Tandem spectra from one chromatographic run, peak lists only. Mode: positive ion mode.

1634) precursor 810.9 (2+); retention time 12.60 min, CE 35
peak_mz;RelativeIntensity
421.3;0.03
538.5;0.03
666.2;0.24
667.1;0.09
680.1;1.00
681.1;0.21
722.5;0.17
723.2;0.10
727.7;0.10
728.4;0.03
736.4;0.94
737.2;0.94
780.6;0.03
788.2;0.26
789.4;0.03
793.2;0.13
794.2;0.06
994.6;0.08
995.7;0.05
1065.6;0.12
1066.6;0.05
1164.6;0.27
1165.7;0.19
1166.7;0.06
1221.7;0.12
1222.7;0.09

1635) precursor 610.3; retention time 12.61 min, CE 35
peak_mz;RelativeIntensity
195.1;0.16
236.1;0.09
365.3;0.12
366.4;0.06
368.3;0.10
395.4;0.03
397.2;1.00
398.3;0.27
399.4;0.03
436.2;0.14
448.3;0.91
449.3;0.23
450.4;0.04
577.3;0.23
578.4;0.08
592.4;0.03

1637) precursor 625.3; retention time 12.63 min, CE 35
peak_mz;RelativeIntensity
381.3;0.04
395.3;0.17
396.3;0.06
411.4;0.04
413.3;0.47
414.3;0.11
593.3;0.13
607.3;1.00
608.4;0.30

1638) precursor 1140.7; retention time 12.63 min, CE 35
peak_mz;RelativeIntensity
1011.6;0.04
1053.7;0.08
1054.7;0.05
1081.7;1.00
1082.7;0.55
1083.6;0.11
1084.8;0.05
1111.7;0.04
1121.6;0.34
1122.7;0.19
1123.8;0.07

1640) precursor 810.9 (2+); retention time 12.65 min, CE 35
peak_mz;RelativeIntensity
308.2;0.03
666.2;0.16
667.1;0.05
679.8;0.34
680.6;0.33
681.5;0.04
722.4;0.09
723.2;0.10
727.6;0.04
736.6;1.00
737.6;0.22
788.2;0.13
792.6;0.03
994.5;0.04
1065.5;0.08
1066.6;0.03
1164.6;0.18
1165.6;0.13
1166.7;0.04
1221.5;0.10
1222.8;0.05

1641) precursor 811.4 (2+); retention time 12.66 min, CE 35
peak_mz;RelativeIntensity
308.3;0.04
439.3;0.04
456.2;0.04
538.5;0.03
555.4;0.03
666.1;0.27
667.1;0.05
679.8;0.53
680.6;0.57
681.5;0.07
714.7;0.03
722.6;0.27
723.6;0.06
727.8;0.12
736.4;0.92
737.1;1.00
738.1;0.14
780.4;0.03
788.2;0.27
789.2;0.07
793.2;0.11
794.2;0.05
994.6;0.07
995.7;0.05
1065.5;0.13
1066.6;0.08
1164.6;0.30
1165.6;0.16
1166.7;0.06
1221.6;0.14
1222.7;0.11
1223.7;0.05

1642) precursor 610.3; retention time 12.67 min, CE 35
peak_mz;RelativeIntensity
174.2;0.04
195.2;0.17
236.3;0.10
365.2;0.13
366.2;0.07
368.3;0.09
395.1;0.03
397.2;1.00
398.3;0.25
399.5;0.04
434.4;0.06
436.2;0.12
437.4;0.03
448.3;0.83
449.3;0.23
450.2;0.04
577.3;0.20
578.4;0.08
592.5;0.03

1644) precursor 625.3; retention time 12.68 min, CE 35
peak_mz;RelativeIntensity
195.3;0.05
354.2;0.04
381.2;0.06
382.2;0.05
395.4;0.22
396.4;0.05
411.3;0.07
413.3;0.67
414.4;0.21
593.3;0.13
594.2;0.08
607.3;1.00
608.3;0.35
609.4;0.04

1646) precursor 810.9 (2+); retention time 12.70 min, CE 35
peak_mz;RelativeIntensity
308.2;0.05
364.7;0.03
456.3;0.05
538.2;0.04
657.2;0.05
658.4;0.04
666.1;0.31
667.2;0.07
680.1;0.98
681.1;0.13
722.7;0.20
727.7;0.11
728.7;0.03
736.4;1.00
737.1;0.84
738.0;0.09
779.2;0.04
788.2;0.29
789.0;0.07
792.8;0.04
793.7;0.12
994.6;0.09
995.6;0.04
1065.6;0.14
1066.6;0.08
1067.7;0.04
1164.6;0.39
1165.7;0.15
1166.7;0.06
1221.6;0.18
1222.7;0.07
1223.8;0.04

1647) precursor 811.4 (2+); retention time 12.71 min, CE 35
peak_mz;RelativeIntensity
666.1;0.15
666.9;0.04
680.2;0.51
680.9;0.11
722.6;0.16
723.5;0.04
727.7;0.05
736.7;1.00
737.6;0.24
788.2;0.16
789.0;0.07
792.8;0.03
793.7;0.07
994.5;0.06
995.5;0.03
1065.5;0.08
1066.5;0.06
1164.6;0.20
1165.6;0.08
1166.6;0.04
1221.6;0.09
1222.6;0.06

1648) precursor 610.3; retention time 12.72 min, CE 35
peak_mz;RelativeIntensity
174.1;0.04
195.2;0.18
236.3;0.08
365.3;0.13
366.3;0.05
368.3;0.09
369.4;0.03
396.6;0.15
397.3;0.98
398.4;0.25
399.4;0.04
436.4;0.12
448.3;1.00
449.3;0.26
450.3;0.08
577.4;0.24
578.3;0.11
591.4;0.04
592.4;0.04

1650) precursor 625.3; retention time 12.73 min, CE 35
peak_mz;RelativeIntensity
195.1;0.04
381.3;0.06
395.4;0.17
396.3;0.05
411.3;0.04
413.2;0.57
414.3;0.11
593.3;0.17
594.3;0.06
607.4;1.00
608.4;0.55

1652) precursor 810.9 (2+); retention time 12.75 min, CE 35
peak_mz;RelativeIntensity
538.4;0.03
665.8;0.10
666.6;0.13
671.3;0.03
680.1;0.68
681.1;0.15
722.4;0.06
723.0;0.13
727.8;0.07
728.6;0.03
736.6;1.00
737.6;0.21
788.2;0.18
789.1;0.05
793.1;0.07
794.1;0.06
994.5;0.05
1065.5;0.10
1066.5;0.07
1164.6;0.20
1165.7;0.10
1166.7;0.04
1221.6;0.10
1222.7;0.07

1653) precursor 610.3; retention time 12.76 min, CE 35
peak_mz;RelativeIntensity
174.3;0.04
195.2;0.19
236.3;0.09
365.3;0.14
366.4;0.05
368.4;0.11
395.4;0.03
396.6;0.09
397.3;0.97
398.2;0.27
436.2;0.16
448.3;1.00
449.3;0.26
450.4;0.05
577.3;0.24
578.4;0.09
592.2;0.03

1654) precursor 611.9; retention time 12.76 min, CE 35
peak_mz;RelativeIntensity
195.1;0.06
226.2;0.03
236.2;0.03
240.1;0.06
366.1;0.09
369.3;0.08
397.4;0.17
398.3;0.51
399.4;0.07
437.2;0.07
448.3;0.22
449.3;0.44
450.3;0.08
518.5;0.06
520.5;0.09
521.3;0.04
526.5;1.00
527.2;0.31
578.3;0.15
579.4;0.03
592.2;0.06
593.8;0.05
594.6;0.14
600.2;0.26

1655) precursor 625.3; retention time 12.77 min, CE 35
peak_mz;RelativeIntensity
195.1;0.03
363.1;0.03
381.2;0.09
382.4;0.04
395.4;0.18
396.5;0.04
411.1;0.06
412.3;0.04
413.3;0.47
414.4;0.07
448.3;0.03
593.3;0.17
594.4;0.08
607.3;1.00
608.4;0.29

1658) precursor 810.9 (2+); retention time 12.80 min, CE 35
peak_mz;RelativeIntensity
665.9;0.10
666.6;0.10
680.1;0.60
681.1;0.13
722.4;0.07
723.1;0.13
727.8;0.06
728.7;0.03
736.7;1.00
737.6;0.18
788.2;0.17
793.1;0.06
794.0;0.03
994.6;0.05
1065.6;0.08
1066.6;0.04
1164.6;0.18
1165.6;0.12
1166.6;0.04
1221.7;0.10
1222.6;0.06

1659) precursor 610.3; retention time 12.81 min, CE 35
peak_mz;RelativeIntensity
174.1;0.04
195.2;0.16
236.3;0.08
365.2;0.13
366.2;0.05
368.3;0.08
369.2;0.03
395.3;0.04
397.2;1.00
398.3;0.27
399.4;0.04
436.3;0.10
448.3;0.96
449.3;0.21
450.3;0.04
577.3;0.23
578.3;0.09
591.4;0.04
592.3;0.04

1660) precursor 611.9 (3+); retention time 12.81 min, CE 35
peak_mz;RelativeIntensity
195.2;0.13
196.2;0.05
240.2;0.06
366.3;0.07
368.3;0.04
369.3;0.07
397.4;0.28
398.3;0.73
399.4;0.10
436.2;0.04
437.3;0.07
448.3;0.33
449.3;0.68
450.2;0.12
486.2;0.04
518.4;0.10
520.8;0.14
526.5;1.00
527.2;0.43
578.4;0.19
579.4;0.06
592.2;0.06
594.2;0.15
595.0;0.11
600.2;0.14
649.9;0.15
676.3;0.11
677.1;0.15
735.3;0.09
736.5;0.05
780.4;0.11
789.2;0.97
790.0;0.21
790.6;0.16
856.1;0.14
857.2;0.04

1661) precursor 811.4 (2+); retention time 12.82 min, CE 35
peak_mz;RelativeIntensity
666.2;0.16
666.9;0.04
680.1;0.50
681.2;0.10
722.6;0.13
723.5;0.05
727.7;0.07
736.6;1.00
737.6;0.18
788.1;0.18
789.0;0.07
793.3;0.07
794.2;0.03
994.6;0.05
1065.6;0.08
1066.6;0.03
1164.6;0.16
1165.7;0.11
1166.7;0.04
1221.6;0.07
1222.7;0.05

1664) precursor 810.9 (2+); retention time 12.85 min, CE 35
peak_mz;RelativeIntensity
308.2;0.04
421.2;0.03
456.4;0.04
538.5;0.03
666.1;0.24
667.0;0.07
671.5;0.04
679.9;0.55
680.6;0.51
681.6;0.10
722.4;0.12
723.1;0.16
727.7;0.09
728.4;0.03
736.4;1.00
737.1;0.99
780.1;0.04
788.2;0.23
789.2;0.07
793.1;0.14
794.0;0.06
994.5;0.05
995.5;0.04
1065.6;0.15
1066.6;0.09
1164.6;0.29
1165.6;0.18
1166.6;0.06
1221.6;0.11
1222.6;0.11
1223.6;0.03

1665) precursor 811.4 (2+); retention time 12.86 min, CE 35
peak_mz;RelativeIntensity
666.1;0.15
667.1;0.04
680.1;0.55
681.1;0.11
722.3;0.08
723.2;0.10
727.8;0.04
736.7;1.00
737.6;0.20
788.1;0.15
789.1;0.06
793.1;0.06
994.5;0.04
1065.6;0.08
1066.6;0.03
1164.6;0.15
1165.6;0.11
1166.6;0.05
1221.6;0.08
1222.6;0.05

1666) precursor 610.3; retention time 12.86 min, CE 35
peak_mz;RelativeIntensity
195.2;0.15
236.2;0.06
365.3;0.10
366.3;0.06
368.3;0.09
395.4;0.03
396.3;0.06
397.3;0.89
398.3;0.19
434.3;0.03
436.2;0.13
437.3;0.04
448.3;1.00
449.3;0.21
450.4;0.05
577.4;0.22
578.4;0.07

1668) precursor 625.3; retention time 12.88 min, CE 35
peak_mz;RelativeIntensity
195.2;0.07
381.2;0.07
382.3;0.06
395.4;0.15
396.4;0.04
411.5;0.09
413.3;0.53
414.3;0.11
448.4;0.04
593.4;0.11
597.7;0.05
607.3;1.00
608.3;0.24

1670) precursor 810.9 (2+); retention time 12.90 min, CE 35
peak_mz;RelativeIntensity
308.2;0.05
456.3;0.04
658.3;0.03
666.2;0.30
671.7;0.04
680.1;1.00
681.0;0.21
722.6;0.25
727.8;0.08
736.4;0.96
737.2;0.72
738.5;0.03
780.4;0.03
787.9;0.14
788.7;0.18
793.1;0.08
793.9;0.08
994.5;0.06
995.6;0.04
1065.5;0.12
1066.5;0.06
1164.6;0.23
1165.7;0.22
1166.6;0.06
1221.7;0.11
1222.6;0.08
1223.8;0.04

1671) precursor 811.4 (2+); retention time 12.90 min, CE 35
peak_mz;RelativeIntensity
308.3;0.03
538.3;0.04
666.1;0.33
667.1;0.08
679.9;0.53
680.6;0.44
681.6;0.05
688.9;0.04
722.7;0.20
723.8;0.05
727.7;0.11
736.4;1.00
737.1;0.94
738.1;0.11
788.2;0.30
788.9;0.07
789.6;0.04
793.5;0.15
794.5;0.05
994.5;0.08
995.6;0.03
1065.5;0.16
1066.6;0.12
1067.5;0.04
1136.7;0.03
1164.6;0.30
1165.6;0.21
1166.7;0.05
1221.6;0.15
1222.6;0.13
1223.7;0.04

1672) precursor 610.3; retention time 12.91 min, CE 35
peak_mz;RelativeIntensity
195.2;0.14
236.1;0.08
365.4;0.11
366.3;0.05
368.2;0.11
396.6;0.09
397.3;0.88
398.3;0.24
399.3;0.04
434.2;0.05
436.2;0.13
437.3;0.03
448.3;1.00
449.3;0.22
450.3;0.04
577.4;0.18
578.4;0.09
591.6;0.04
592.5;0.05
593.3;0.03

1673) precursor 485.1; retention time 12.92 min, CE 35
peak_mz;RelativeIntensity
146.1;0.17
304.9;0.09
323.1;1.00

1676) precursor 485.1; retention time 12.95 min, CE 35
peak_mz;RelativeIntensity
146.2;0.15
305.1;0.07
323.1;1.00

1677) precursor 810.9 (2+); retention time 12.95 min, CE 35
peak_mz;RelativeIntensity
666.1;0.17
667.1;0.04
679.8;0.31
680.6;0.34
681.6;0.05
722.4;0.09
723.1;0.08
727.6;0.05
736.7;1.00
737.7;0.15
788.1;0.14
789.0;0.03
793.4;0.12
794.2;0.04
994.5;0.04
1065.5;0.09
1066.5;0.06
1164.6;0.20
1165.6;0.12
1166.8;0.03
1221.7;0.09
1222.7;0.05

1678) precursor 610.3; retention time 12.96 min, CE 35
peak_mz;RelativeIntensity
195.2;0.15
236.1;0.08
365.2;0.12
366.2;0.05
368.3;0.10
395.4;0.04
397.3;1.00
398.3;0.22
399.4;0.04
434.4;0.04
436.3;0.11
448.3;0.93
449.3;0.19
450.4;0.04
577.3;0.17
578.4;0.07
592.3;0.04

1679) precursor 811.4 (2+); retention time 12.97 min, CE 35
peak_mz;RelativeIntensity
456.2;0.03
666.2;0.13
667.1;0.03
680.1;0.50
681.2;0.08
722.7;0.17
727.8;0.04
736.7;1.00
737.7;0.17
788.0;0.11
788.7;0.08
793.3;0.07
794.1;0.04
994.5;0.05
1065.5;0.07
1066.6;0.04
1164.6;0.17
1165.6;0.11
1166.7;0.04
1221.7;0.08
1222.7;0.04

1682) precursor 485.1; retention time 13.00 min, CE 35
peak_mz;RelativeIntensity
146.2;0.14
305.0;0.07
323.1;1.00

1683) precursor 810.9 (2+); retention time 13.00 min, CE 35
peak_mz;RelativeIntensity
308.3;0.04
439.2;0.03
665.8;0.08
666.7;0.11
680.1;0.58
681.1;0.12
722.4;0.07
723.1;0.11
727.7;0.07
736.6;1.00
737.6;0.19
780.4;0.03
788.2;0.20
789.1;0.04
793.3;0.06
794.3;0.05
994.6;0.04
995.5;0.03
1065.6;0.08
1066.6;0.06
1164.6;0.19
1165.7;0.12
1166.6;0.04
1221.7;0.08
1222.7;0.07

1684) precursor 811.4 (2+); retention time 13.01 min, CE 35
peak_mz;RelativeIntensity
308.3;0.04
666.1;0.19
680.1;0.52
681.1;0.15
722.6;0.16
723.6;0.04
728.3;0.04
736.7;1.00
737.6;0.22
788.1;0.15
793.0;0.03
793.6;0.06
995.5;0.04
1065.5;0.09
1066.6;0.04
1164.6;0.19
1165.6;0.11
1166.6;0.05
1221.7;0.08
1222.7;0.07

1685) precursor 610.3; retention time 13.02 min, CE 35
peak_mz;RelativeIntensity
195.2;0.14
224.3;0.03
236.1;0.09
365.3;0.12
366.4;0.07
368.4;0.11
395.4;0.04
397.2;1.00
398.3;0.23
399.4;0.05
434.3;0.03
436.2;0.14
437.3;0.04
448.2;0.95
449.3;0.22
577.3;0.24
578.4;0.07

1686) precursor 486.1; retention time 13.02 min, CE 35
peak_mz;RelativeIntensity
146.2;0.11
305.0;0.05
323.1;1.00
324.1;0.15

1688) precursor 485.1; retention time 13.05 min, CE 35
peak_mz;RelativeIntensity
146.2;0.13
305.0;0.09
323.1;1.00

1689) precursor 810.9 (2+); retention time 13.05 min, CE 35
peak_mz;RelativeIntensity
538.3;0.03
666.1;0.18
667.1;0.05
680.1;0.55
681.1;0.11
722.7;0.17
723.5;0.03
728.2;0.04
736.6;1.00
737.4;0.12
738.1;0.05
788.3;0.15
789.2;0.04
793.6;0.10
994.6;0.04
1065.5;0.08
1066.7;0.06
1164.6;0.21
1165.5;0.11
1166.6;0.06
1221.7;0.09
1222.7;0.05
1223.7;0.03

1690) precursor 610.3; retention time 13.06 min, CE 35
peak_mz;RelativeIntensity
195.2;0.16
224.3;0.03
236.2;0.09
365.2;0.11
366.2;0.05
368.2;0.08
395.3;0.03
396.6;0.10
397.3;0.88
398.3;0.21
399.4;0.03
436.3;0.12
437.3;0.03
448.2;1.00
449.3;0.20
450.4;0.04
577.3;0.23
578.3;0.08
592.3;0.03

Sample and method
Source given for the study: Glycine max
MS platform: LTQ-FT (Thermo Fisher Scientific)
Run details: organism: Glycine max; cultivar: Koitozairai; tissue: green seed
Dataset: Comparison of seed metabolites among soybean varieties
